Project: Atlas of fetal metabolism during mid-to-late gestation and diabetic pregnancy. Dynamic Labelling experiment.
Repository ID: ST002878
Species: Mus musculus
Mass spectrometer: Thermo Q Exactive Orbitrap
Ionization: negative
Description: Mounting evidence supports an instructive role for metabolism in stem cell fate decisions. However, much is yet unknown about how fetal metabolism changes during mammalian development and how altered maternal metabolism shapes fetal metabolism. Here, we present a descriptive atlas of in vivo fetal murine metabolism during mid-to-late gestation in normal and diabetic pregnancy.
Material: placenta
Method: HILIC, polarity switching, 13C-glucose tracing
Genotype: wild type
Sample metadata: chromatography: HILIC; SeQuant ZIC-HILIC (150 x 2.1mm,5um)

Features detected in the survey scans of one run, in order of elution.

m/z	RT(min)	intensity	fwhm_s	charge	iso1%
355.0964	15.79	9.0e3	199	-	-
542.7892	15.84	1.4e4	304	-	-
437.8249	15.84	1.4e4	331	-	-
281.1496	15.84	8.5e3	24	-	-
160.8910	15.84	7.8e3	24	-	-
141.0541	15.90	7.7e3	51	-	-
482.8225	15.96	2.0e4	324	-	-
111.9359	15.96	9.4e3	102	-	-
552.7991	15.96	9.2e3	21	-	-
358.8470	15.96	8.9e3	44	-	-
260.1282	15.96	8.6e3	51	-	-
158.0807	15.96	7.6e3	41	-	-
198.9653	15.96	7.4e3	28	-	-
262.9182	15.96	7.2e3	38	-	-
123.9005	16.02	8.9e3	58	-	-
452.7991	16.02	8.9e3	24	-	-
271.2270	16.02	7.6e3	61	-	-
286.9108	16.07	1.1e4	68	-	-
185.9631	16.07	9.5e3	108	-	-
478.8059	16.07	9.2e3	65	-	-
158.0344	16.07	8.0e3	34	-	-
140.0338	16.07	7.2e3	31	-	-
377.8404	16.13	9.4e3	91	-	-
135.0661	16.13	8.4e3	54	-	-
293.8977	16.13	8.0e3	34	-	-
151.0609	16.13	7.7e3	24	-	-
589.9087	16.13	6.3e3	28	-	-
305.2143	16.19	8.0e3	68	-	-
224.0817	16.25	1.1e4	138	-	-
458.8055	16.25	9.0e3	41	-	-
153.0654	16.25	7.7e3	24	-	-
134.8931	16.30	1.6e4	68	-	-
460.8431	16.30	1.5e4	318	-	-
221.0806	16.36	7.8e3	34	-	-
498.7981	16.42	1.4e4	350	-	-
246.0561	16.42	1.0e4	51	-	-
397.8363	16.42	9.3e3	44	-	-
215.0551	16.42	8.4e3	34	-	-
296.9069	16.42	7.6e3	54	-	-
169.1219	16.42	6.9e3	24	-	-
166.0602	16.47	3.2e4	48	-	-
257.9236	16.47	1.1e4	90	-	-
191.0924	16.47	8.8e3	38	-	-
174.9655	16.47	8.3e3	30	-	-
105.0542	16.47	7.8e3	44	-	-
154.0493	16.47	7.8e3	24	-	-
476.8171	16.53	2.7e4	383	-	-
210.9302	16.53	9.8e3	51	-	-
253.0851	16.53	7.9e3	51	-	-
458.8502	16.59	7.5e3	20	-	-
117.0654	16.64	7.9e3	58	-	-
208.9332	16.70	2.4e4	78	-	-
152.0008	16.70	8.9e3	23	-	-
337.8658	16.76	2.0e4	450	-	-
248.0787	16.76	8.2e3	40	-	-
281.1496	16.76	8.1e3	40	-	-
294.9227	16.81	8.8e3	23	-	-
184.9365	16.92	1.6e4	408	-	-
536.7819	16.92	9.3e3	37	-	-
492.7914	16.92	8.7e3	44	-	-
226.1073	16.92	8.3e3	68	-	-
436.8249	16.98	4.7e4	501	-	-
415.8432	16.98	1.4e4	442	-	-
496.8343	16.98	1.0e4	177	-	-
478.8062	16.98	9.7e3	30	-	-
262.1438	16.98	9.1e3	47	-	-
196.9273	16.98	8.5e3	23	-	-
210.0777	16.98	7.8e3	30	-	-
237.8698	17.03	1.2e4	206	-	-
385.8591	17.09	1.2e4	305	-	-
96.9912	17.09	1.0e4	413	-	-
310.8843	17.09	9.1e3	109	-	-
456.8250	17.09	9.0e3	75	-	-
118.9405	17.09	8.1e3	64	-	-
452.7990	17.14	1.2e4	142	-	-
161.0816	17.14	7.9e3	40	-	-
234.8709	17.20	1.2e4	204	-	-
274.8791	17.20	1.0e4	20	-	-
94.9947	17.20	9.0e3	84	-	-
162.8919	17.20	8.5e3	50	-	-
436.8675	17.20	8.5e3	89	-	-
238.8688	17.25	1.4e4	379	-	-
200.0925	17.25	7.7e3	23	-	-
137.0453	17.31	8.8e3	40	-	-
386.1805	17.31	8.7e3	26	-	-
260.1281	17.31	8.6e3	30	-	-
397.8365	17.31	8.2e3	23	-	-
235.1803	17.31	7.1e3	23	-	-
484.8774	17.36	1.1e4	66	-	-
114.9347	17.36	9.3e3	62	-	-
358.8467	17.36	9.2e3	80	-	-
178.0528	17.36	7.0e3	26	-	-
354.9199	17.42	8.8e3	92	-	-
177.0403	17.47	1.1e4	73	-	-
115.0286	17.47	1.0e4	30	-	-
185.0448	17.47	8.2e3	53	-	-
167.0447	17.47	7.4e3	33	-	-
312.9024	17.53	1.5e4	430	-	-
454.8357	17.53	1.3e4	370	-	-
432.8540	17.53	1.0e4	99	-	-
518.8166	17.53	9.6e3	49	-	-
644.8155	17.53	8.1e3	30	-	-
442.8305	17.58	1.3e4	308	-	-
90.0083	17.58	1.1e4	59	-	-
274.8793	17.64	8.3e3	23	-	-
414.8433	17.69	6.1e4	494	-	-
166.0455	17.69	1.5e4	77	-	-
124.9899	17.69	8.6e3	72	-	-
662.8262	17.75	8.7e3	40	-	-
262.1438	17.75	8.3e3	20	-	-
430.8177	17.80	1.0e4	151	-	-
204.0875	17.80	7.8e3	30	-	-
354.8769	17.86	8.5e4	487	-	-
125.0956	17.86	1.0e4	134	-	-
305.2143	17.86	9.9e3	105	-	-
483.9449	17.86	8.9e3	72	-	-
327.9838	17.86	8.5e3	33	-	-
338.8630	17.97	1.2e4	238	-	-
492.7916	18.02	7.8e3	16	-	-
347.8573	18.08	9.3e3	30	-	-
514.8141	18.08	7.6e3	49	-	-
377.8402	18.13	1.0e4	36	-	-
183.1011	18.13	9.3e3	39	-	-
105.0542	18.13	8.7e3	59	-	-
416.8398	18.13	8.4e3	36	-	-
376.8587	18.19	9.6e4	517	-	-
248.0786	18.19	1.1e4	26	-	-
150.0003	18.19	9.4e3	20	-	-
260.1281	18.19	8.8e3	46	-	-
185.0450	18.19	8.7e3	30	-	-
386.8457	18.24	8.8e3	20	-	-
334.8840	18.30	1.3e4	265	-	-
109.0280	18.30	9.3e3	30	-	-
358.8467	18.30	9.1e3	36	-	-
153.0654	18.35	5.4e4	33	-	-
172.9911	18.35	9.1e3	180	-	-
262.1438	18.41	8.6e3	30	-	-
166.0454	18.46	1.7e4	49	-	-
398.8391	18.46	1.0e4	69	-	-
118.9500	18.46	9.9e3	99	-	-
484.8773	18.46	9.7e3	23	-	-
210.0768	18.46	8.6e3	20	-	-
336.8664	18.51	1.1e5	497	-	-
392.8329	18.51	2.1e4	477	-	-
388.0279	18.51	9.3e3	72	-	-
297.2421	18.51	7.6e3	36	-	-
294.9104	18.63	8.0e4	473	-	-
397.8361	18.63	1.1e4	20	-	-
274.8911	18.63	9.2e3	26	-	-
377.8581	18.68	1.5e4	474	-	-
134.8930	18.68	1.3e4	69	-	-
117.0442	18.74	9.2e3	16	-	-
94.9946	18.79	1.3e4	59	-	-
356.8648	18.85	1.4e4	360	-	-
269.2112	18.85	1.2e4	53	-	-
99.0549	18.85	1.0e4	36	-	-
200.0925	18.85	8.1e3	20	-	-
118.0075	18.90	1.5e5	463	-	-
377.8401	18.90	1.4e4	56	-	-
358.8904	18.90	8.0e3	23	-	-
207.0874	18.95	9.8e3	30	-	-
125.0956	18.95	8.8e3	56	-	-
163.0497	18.95	8.4e3	39	-	-
230.1034	18.95	7.7e3	16	-	-
141.0541	19.01	1.1e4	82	-	-
295.9098	19.01	8.9e3	56	-	-
161.0817	19.01	8.8e3	43	-	-
208.9332	19.06	2.3e4	105	-	-
204.0875	19.06	9.9e3	43	-	-
570.8095	19.06	9.5e3	33	-	-
514.8145	19.12	1.0e4	20	-	-
210.9302	19.12	9.7e3	62	-	-
370.8503	19.17	1.6e4	437	-	-
350.8588	19.17	9.5e3	23	-	-
182.9871	19.23	9.2e3	89	-	-
126.0657	19.23	8.7e3	49	-	-
145.0966	19.28	4.1e4	13	-	-
350.8685	19.28	1.1e4	33	-	-
192.0764	19.28	9.9e3	23	-	-
156.9548	19.34	1.6e4	141	-	-
117.0442	19.34	1.0e4	29	-	-
452.7990	19.34	8.9e3	30	-	-
644.8153	19.39	1.3e4	95	-	-
168.0764	19.39	9.2e3	33	-	-
574.7809	19.45	9.6e3	29	-	-
125.0593	19.45	9.1e3	39	-	-
566.8380	19.50	3.3e4	318	-	-
208.0964	19.50	9.6e3	52	-	-
220.0826	19.50	8.3e3	26	-	-
230.0670	19.56	1.0e4	36	-	-
169.0602	19.56	9.3e3	36	-	-
237.8699	19.56	8.3e3	43	-	-
177.0906	19.56	8.3e3	20	-	-
136.0137	19.56	8.1e3	33	-	-
255.9175	19.61	2.8e4	437	-	-
352.8816	19.61	2.5e4	305	-	-
111.9359	19.61	1.1e4	101	-	-
197.9565	19.61	9.4e3	69	-	-
252.9509	19.61	8.6e3	52	-	-
552.7992	19.66	2.0e4	335	-	-
